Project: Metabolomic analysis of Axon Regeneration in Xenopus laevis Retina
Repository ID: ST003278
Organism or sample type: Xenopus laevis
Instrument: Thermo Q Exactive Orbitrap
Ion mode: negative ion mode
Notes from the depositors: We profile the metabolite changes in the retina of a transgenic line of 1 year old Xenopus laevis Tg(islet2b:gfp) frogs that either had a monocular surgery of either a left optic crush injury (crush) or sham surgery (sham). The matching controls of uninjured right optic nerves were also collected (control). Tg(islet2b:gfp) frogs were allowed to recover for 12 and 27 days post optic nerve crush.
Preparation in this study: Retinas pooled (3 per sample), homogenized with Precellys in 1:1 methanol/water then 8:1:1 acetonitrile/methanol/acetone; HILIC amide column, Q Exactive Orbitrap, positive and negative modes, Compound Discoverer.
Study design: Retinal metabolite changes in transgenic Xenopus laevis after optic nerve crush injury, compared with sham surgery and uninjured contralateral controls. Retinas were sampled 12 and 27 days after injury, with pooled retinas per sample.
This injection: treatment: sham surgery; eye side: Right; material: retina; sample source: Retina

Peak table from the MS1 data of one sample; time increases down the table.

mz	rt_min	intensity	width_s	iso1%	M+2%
314.113	0.88	7.4e3	7	-	-
146.965	0.88	7.2e3	6	-	-
121.003	0.88	7.1e3	6	-	-
100.904	0.88	6.8e3	9	-	-
257.819	0.88	6.8e3	6	-	-
216.877	0.88	6.6e3	7	-	-
179.863	0.88	6.4e3	8	-	-
264.935	0.88	6.2e3	5	-	-
277.131	0.88	6.0e3	5	-	-
321.103	0.88	5.9e3	6	-	-
178.880	0.90	2.9e4	7	-	-
132.869	0.90	2.0e4	8	-	-
169.833	0.90	2.0e4	9	-	-
177.865	0.90	1.9e4	9	-	-
180.878	0.90	1.2e4	6	-	-
232.109	0.90	1.0e4	7	-	-
112.987	0.90	8.2e3	6	-	-
139.896	0.90	6.1e3	10	-	-
165.902	0.90	5.9e3	7	-	-
178.977	0.94	3.9e4	6	-	-
180.899	0.95	5.3e4	4	-	-
170.870	0.95	5.0e4	4	-	-
232.764	0.95	3.8e4	5	-	-
172.867	0.95	3.3e4	4	-	-
189.931	0.95	3.2e4	4	-	-
312.731	0.95	3.1e4	10	-	-
230.766	0.95	3.0e4	10	-	-
234.761	0.95	2.5e4	5	-	-
146.938	0.95	2.4e4	7	-	-
314.729	0.95	2.3e4	10	-	-
132.870	0.95	2.0e4	5	-	-
129.975	0.95	1.8e4	4	-	-
182.896	0.95	1.7e4	4	-	-
138.005	0.95	1.7e4	5	-	-
235.926	0.95	1.4e4	4	-	-
316.727	0.95	9.2e3	10	-	-
156.056	0.95	6.8e3	3	-	-
162.982	1.02	6.3e4	7	-	-
173.084	1.06	1.7e4	4	-	-
224.803	1.06	7.3e3	5	-	-
159.869	1.08	2.9e4	8	-	-
138.859	1.11	7.7e4	5	-	-
168.989	1.11	5.8e4	5	-	-
386.075	1.11	5.3e4	8	16	-
189.857	1.11	3.6e4	4	-	-
194.988	1.11	3.6e4	14	5	-
142.896	1.11	3.2e4	5	-	-
138.005	1.11	2.9e4	4	-	-
177.865	1.11	2.5e4	5	-	-
91.001	1.11	1.9e4	6	-	-
336.078	1.11	1.7e4	15	-	-
112.982	1.11	1.5e4	12	-	-
179.862	1.11	1.5e4	16	-	-
213.982	1.11	1.3e4	9	-	-
259.001	1.11	1.2e4	8	-	-
190.004	1.11	8.8e3	14	-	-
135.019	1.11	7.9e3	7	-	-
123.901	1.13	6.2e4	7	-	-
178.880	1.13	3.7e4	5	-	-
210.884	1.13	7.6e3	14	-	-
190.928	1.15	1.1e5	4	-	-
214.135	1.15	7.9e4	12	-	-
201.802	1.15	7.5e4	7	-	-
186.103	1.15	7.3e4	9	-	-
159.869	1.15	7.0e4	6	-	-
200.119	1.15	6.2e4	10	-	-
180.899	1.15	5.3e4	4	-	-
381.160	1.15	5.1e4	7	19	28
105.959	1.15	5.0e4	13	-	-
170.870	1.15	4.9e4	4	-	-
191.000	1.15	4.7e4	7	5	-
391.189	1.15	4.4e4	12	24	-
68.994	1.15	4.2e4	5	-	-
158.846	1.15	4.1e4	4	-	-
144.991	1.15	4.0e4	23	-	-
205.839	1.15	3.9e4	6	-	-
173.084	1.15	3.9e4	10	-	-
193.815	1.15	3.6e4	6	-	-
148.006	1.15	3.6e4	6	-	-
180.972	1.15	3.5e4	4	-	-
207.836	1.15	3.3e4	7	-	-
172.867	1.15	3.2e4	4	-	-
135.970	1.15	3.0e4	6	-	-
177.865	1.15	2.8e4	12	-	-
128.959	1.15	2.6e4	4	-	-
345.184	1.15	2.6e4	8	24	-
224.803	1.15	2.5e4	4	-	-
189.931	1.15	2.2e4	4	-	-
146.938	1.15	2.1e4	4	-	-
256.050	1.15	2.0e4	6	-	-
118.004	1.15	1.9e4	14	-	-
206.012	1.15	1.8e4	7	-	-
328.128	1.15	1.8e4	8	19	-
129.975	1.15	1.7e4	4	-	-
180.878	1.15	1.7e4	8	-	-
191.855	1.15	1.5e4	4	-	-
260.141	1.15	1.5e4	10	20	-
257.819	1.15	1.4e4	4	-	-
300.097	1.15	1.3e4	8	-	-
232.109	1.15	1.2e4	12	-	-
418.081	1.15	1.2e4	8	-	-
314.113	1.15	1.2e4	6	-	-
255.822	1.15	1.2e4	4	-	-
209.833	1.15	1.2e4	7	-	-
222.080	1.15	1.2e4	12	-	-
185.865	1.15	1.2e4	4	-	-
226.802	1.15	1.1e4	7	-	-
208.987	1.15	1.1e4	7	-	-
218.817	1.15	1.1e4	8	-	-
121.003	1.15	1.0e4	7	-	-
258.916	1.15	1.0e4	5	-	-
169.873	1.15	1.0e4	4	-	-
127.896	1.15	9.9e3	4	-	-
246.125	1.15	9.3e3	12	-	-
248.887	1.15	8.4e3	5	-	-
316.948	1.15	8.3e3	4	-	-
326.830	1.15	8.1e3	7	-	-
196.946	1.15	8.0e3	6	-	-
203.799	1.15	7.8e3	5	-	-
263.115	1.15	7.5e3	5	-	-
231.071	1.15	7.3e3	9	-	-
102.956	1.15	6.8e3	5	-	-
277.131	1.15	6.7e3	12	-	-
165.902	1.15	6.5e3	16	-	-
139.896	1.15	6.4e3	20	-	-
245.989	1.15	6.4e3	8	-	-
219.090	1.15	6.3e3	10	-	-
181.899	1.15	6.3e3	4	-	-
258.047	1.15	6.1e3	4	-	-
311.956	1.15	5.8e3	14	-	-
318.087	1.15	5.8e3	5	-	-
298.943	1.16	2.2e4	8	-	-
220.814	1.16	8.9e3	7	-	-
172.084	1.20	1.8e4	9	-	-
172.091	1.20	1.8e4	8	-	-
172.082	1.20	7.6e3	12	-	-
134.866	1.22	8.2e4	6	-	-
215.138	1.23	8.4e3	13	-	-
201.122	1.23	7.2e3	13	-	-
187.107	1.23	6.8e3	15	-	-
189.858	1.25	1.1e5	4	-	-
180.899	1.25	1.1e5	4	-	-
305.964	1.25	1.1e5	4	12	89
170.870	1.25	1.0e5	4	-	-
82.971	1.25	7.4e4	18	-	-
189.931	1.25	6.7e4	5	-	-
312.732	1.25	6.5e4	4	4	79
146.938	1.25	6.1e4	3	-	-
178.815	1.25	5.7e4	4	-	-
172.867	1.25	5.6e4	4	-	-
230.766	1.25	4.7e4	4	-	-
107.993	1.25	4.7e4	4	-	-
125.899	1.25	4.7e4	4	-	-
232.764	1.25	4.5e4	4	-	-
176.817	1.25	4.3e4	4	-	-
246.805	1.25	4.1e4	5	-	-
244.807	1.25	3.9e4	5	-	-
248.961	1.25	3.8e4	4	-	-
234.762	1.25	3.7e4	4	-	-
144.894	1.25	3.6e4	4	-	-
310.734	1.25	3.5e4	4	-	-
182.896	1.25	3.2e4	5	-	-
336.859	1.25	3.2e4	4	-	-
309.959	1.25	3.1e4	6	-	-
158.846	1.25	3.1e4	4	-	-
258.916	1.25	2.7e4	5	-	-
125.898	1.25	2.7e4	4	-	-
214.880	1.25	2.4e4	5	-	-
188.933	1.25	2.1e4	5	-	-
136.909	1.25	2.0e4	5	-	-
235.926	1.25	2.0e4	4	-	-
316.727	1.25	1.9e4	4	-	-
179.902	1.25	1.9e4	4	-	-
326.831	1.25	1.9e4	5	-	-
197.890	1.25	1.8e4	4	-	-
166.833	1.25	1.8e4	4	-	-
192.929	1.25	1.8e4	5	-	-
196.947	1.25	1.8e4	4	-	-
102.956	1.25	1.7e4	5	-	-
316.948	1.25	1.7e4	5	-	-
231.932	1.25	1.7e4	4	-	-
98.906	1.25	1.6e4	4	-	-
267.748	1.25	1.6e4	4	-	-
127.896	1.25	1.6e4	4	-	-
186.002	1.25	1.5e4	5	-	-
82.953	1.25	1.5e4	4	-	-
144.893	1.25	1.5e4	6	-	-
126.880	1.25	1.5e4	5	-	-
146.891	1.25	1.5e4	4	-	-
236.759	1.25	1.4e4	5	-	-
152.925	1.25	1.4e4	4	-	-
158.870	1.25	1.3e4	5	-	-
248.887	1.25	1.3e4	5	-	-
264.935	1.25	1.3e4	5	-	-
146.965	1.25	1.1e4	4	-	-
325.185	1.25	1.1e4	4	-	-
269.746	1.25	1.1e4	4	-	-
316.802	1.25	1.1e4	5	-	-
108.935	1.25	1.1e4	4	-	-
253.773	1.25	1.0e4	5	-	-
384.936	1.25	9.9e3	9	-	-
156.056	1.25	9.8e3	6	-	-
255.771	1.25	9.4e3	5	-	-
200.913	1.25	8.5e3	5	-	-
216.877	1.25	8.4e3	5	-	-
248.803	1.25	8.4e3	16	-	-
212.835	1.25	7.9e3	5	-	-
339.200	1.25	7.7e3	4	-	-
265.750	1.25	7.5e3	5	-	-
325.834	1.25	7.0e3	4	-	-
231.829	1.25	7.0e3	8	-	-
332.923	1.25	6.5e3	5	-	-
181.860	1.25	6.5e3	19	-	-
257.919	1.25	6.3e3	5	-	-
100.903	1.25	6.2e3	15	-	-
169.873	1.25	6.1e3	5	-	-
171.870	1.25	5.9e3	6	-	-
84.950	1.25	5.8e3	5	-	-
136.861	1.27	8.9e4	4	-	-
158.870	1.35	1.6e4	4	-	-
160.867	1.35	7.5e3	4	-	-
173.084	1.41	1.5e4	9	-	-
135.970	1.41	1.4e4	4	-	-
224.803	1.41	9.8e3	6	-	-
105.959	1.42	4.5e4	4	-	-
312.731	1.42	3.0e4	5	-	-
314.729	1.42	2.0e4	5	-	-
310.734	1.42	1.6e4	5	-	-
172.082	1.42	8.4e3	5	-	-
123.901	1.44	1.1e5	6	-	-
157.870	1.44	1.1e5	6	-	-
180.899	1.44	8.5e4	5	-	-
159.869	1.44	8.0e4	7	-	-
227.794	1.44	7.6e4	6	11	-
170.870	1.44	7.1e4	5	-	-
142.896	1.44	5.7e4	7	-	-
178.815	1.44	5.6e4	6	-	-
158.846	1.44	5.3e4	8	-	-
146.938	1.44	5.2e4	5	-	-
191.000	1.44	5.1e4	10	5	-
172.867	1.44	4.9e4	5	-	-
189.931	1.44	4.8e4	5	-	-
176.817	1.44	4.6e4	6	-	-
148.006	1.44	4.6e4	9	5	-
180.972	1.44	4.5e4	6	-	-
125.899	1.44	4.2e4	6	-	-
309.959	1.44	4.1e4	7	11	15
138.005	1.44	3.4e4	5	-	-
128.959	1.44	3.2e4	6	-	-
244.807	1.44	3.1e4	8	-	-
246.805	1.44	3.0e4	8	-	-
125.898	1.44	2.9e4	7	-	-
256.050	1.44	2.8e4	8	13	34
230.766	1.44	2.8e4	5	-	-
232.764	1.44	2.7e4	5	-	-
172.083	1.44	2.7e4	5	-	-
182.896	1.44	2.6e4	6	-	-
169.833	1.44	2.5e4	10	-	-
248.960	1.44	2.3e4	6	-	-
191.855	1.44	2.3e4	7	-	-
129.975	1.44	2.3e4	6	-	-
186.001	1.44	2.3e4	5	-	-
214.880	1.44	2.2e4	6	-	-
234.761	1.44	1.9e4	5	-	-
235.926	1.44	1.9e4	5	-	-
258.916	1.44	1.8e4	6	-	-
144.894	1.44	1.8e4	9	-	-
144.893	1.44	1.8e4	8	-	-
185.865	1.44	1.5e4	7	-	-
179.902	1.44	1.4e4	5	-	-
326.830	1.44	1.3e4	5	-	-
248.887	1.44	1.3e4	5	-	-
98.906	1.44	1.2e4	8	-	-
192.928	1.44	1.2e4	6	-	-
231.932	1.44	1.1e4	5	-	-
188.933	1.44	1.1e4	7	-	-
128.877	1.44	1.1e4	5	-	-
277.131	1.44	9.8e3	8	-	-
158.870	1.44	9.7e3	10	-	-
146.965	1.44	9.5e3	4	-	-
216.877	1.44	9.4e3	5	-	-
152.925	1.44	9.3e3	10	-	-
321.103	1.44	9.3e3	8	-	-
207.918	1.44	8.7e3	5	-	-
171.831	1.44	8.7e3	10	-	-
210.884	1.44	8.7e3	8	-	-
182.988	1.44	8.7e3	9	-	-
249.099	1.44	8.6e3	7	-	-
263.115	1.44	8.4e3	7	-	-
196.946	1.44	8.3e3	5	-	-
100.904	1.44	8.3e3	8	-	-
118.014	1.44	8.2e3	5	-	-
200.913	1.44	8.0e3	6	-	-
264.935	1.44	7.8e3	9	-	-
269.746	1.44	7.7e3	4	-	-
197.889	1.44	7.6e3	8	-	-
141.867	1.44	7.6e3	6	-	-
182.810	1.44	7.6e3	5	-	-
316.801	1.44	7.5e3	4	-	-
145.941	1.44	7.3e3	8	-	-
172.093	1.44	7.3e3	6	-	-
253.773	1.44	7.0e3	6	-	-
119.946	1.44	7.0e3	6	-	-
384.936	1.44	6.7e3	6	-	-
161.875	1.44	6.7e3	5	-	-
255.771	1.44	6.6e3	9	-	-
169.873	1.44	6.5e3	8	-	-
288.088	1.44	6.4e3	5	-	-
332.922	1.44	6.2e3	7	-	-
156.873	1.44	5.9e3	5	-	-
236.081	1.44	5.9e3	8	-	-
259.816	1.44	5.9e3	6	-	-
178.977	1.46	4.3e4	26	-	-
167.836	1.46	2.7e4	10	-	-
162.982	1.48	1.0e5	14	-	-
200.119	1.48	9.0e4	8	12	-
391.189	1.48	8.6e4	8	23	-
173.084	1.48	6.0e4	7	10	-
68.994	1.48	5.2e4	15	-	-
193.815	1.48	4.8e4	6	-	-
345.184	1.48	4.5e4	8	19	-
118.004	1.48	2.8e4	9	-	-
107.993	1.48	2.5e4	5	-	-
177.865	1.48	2.5e4	9	-	-
300.097	1.48	2.3e4	8	-	-
156.056	1.48	2.2e4	6	-	-
112.982	1.48	2.1e4	10	-	-
232.109	1.48	1.9e4	8	-	-
246.125	1.48	1.6e4	8	-	-
314.113	1.48	1.4e4	8	-	-
316.948	1.48	1.2e4	6	-	-
135.019	1.48	1.2e4	8	-	-
259.001	1.48	1.2e4	9	-	-
264.136	1.48	9.5e3	6	-	-
102.956	1.48	9.4e3	7	-	-
231.071	1.48	9.3e3	7	-	-
595.326	1.48	8.7e3	6	-	-
219.091	1.48	8.4e3	6	-	-
433.236	1.48	7.3e3	7	-	-
179.863	1.48	7.1e3	66	-	-
100.903	1.48	6.1e3	15	-	-
138.859	1.49	1.2e5	5	-	-
381.160	1.49	7.8e4	8	20	28
113.988	1.49	6.1e4	36	-	-
105.959	1.49	5.7e4	4	-	-
178.880	1.49	4.9e4	8	-	-
328.128	1.49	2.5e4	8	18	-
180.878	1.49	2.3e4	7	-	-
260.141	1.49	2.0e4	8	22	-
190.004	1.49	1.4e4	8	-	-
257.819	1.49	1.3e4	8	-	-
255.822	1.49	1.2e4	8	-	-
121.912	1.49	7.1e3	8	-	-
201.802	1.51	1.1e5	8	2	10
164.004	1.51	7.6e4	8	5	15
386.075	1.51	6.5e4	8	19	-
168.989	1.51	6.4e4	5	-	-
205.839	1.51	3.1e4	9	-	-
207.836	1.51	2.8e4	9	-	-
298.943	1.51	2.7e4	9	-	-
336.078	1.51	2.3e4	8	-	-
418.081	1.51	1.7e4	8	16	-
213.982	1.51	1.4e4	9	-	-
121.003	1.51	1.3e4	8	-	-
220.814	1.51	1.3e4	10	-	-
218.817	1.51	1.1e4	6	-	-
287.078	1.51	8.2e3	8	-	-
368.084	1.51	7.1e3	8	-	-
130.991	1.51	6.8e3	6	-	-
231.818	1.51	6.5e3	13	-	-
159.868	1.53	3.3e4	4	-	-
179.862	1.53	1.2e4	9	-	-
181.860	1.53	7.0e3	9	-	-
178.977	1.56	4.7e4	6	-	-
148.952	1.56	9.7e3	6	-	-
180.899	1.58	6.4e4	4	-	-
170.870	1.58	5.9e4	4	-	-
180.973	1.58	4.0e4	4	-	-
189.931	1.58	3.9e4	7	-	-
146.938	1.58	3.7e4	8	-	-
172.867	1.58	3.0e4	7	-	-
128.959	1.58	2.8e4	4	-	-
137.008	1.58	2.8e4	4	-	-
230.766	1.58	2.5e4	6	-	-
232.764	1.58	2.5e4	6	-	-
182.896	1.58	2.1e4	7	-	-
129.975	1.58	2.0e4	5	-	-
248.961	1.58	2.0e4	7	-	-
234.762	1.58	2.0e4	6	-	-
126.880	1.58	1.4e4	8	-	-
258.916	1.58	1.4e4	7	-	-
136.909	1.58	1.4e4	7	-	-
326.830	1.58	1.3e4	7	-	-
231.932	1.58	1.2e4	7	-	-
214.880	1.58	1.2e4	9	-	-
196.947	1.58	9.0e3	6	-	-
128.877	1.58	7.0e3	7	-	-
146.965	1.58	6.7e3	6	-	-
160.842	1.60	2.5e4	6	-	-
227.793	1.63	1.2e5	4	-	-
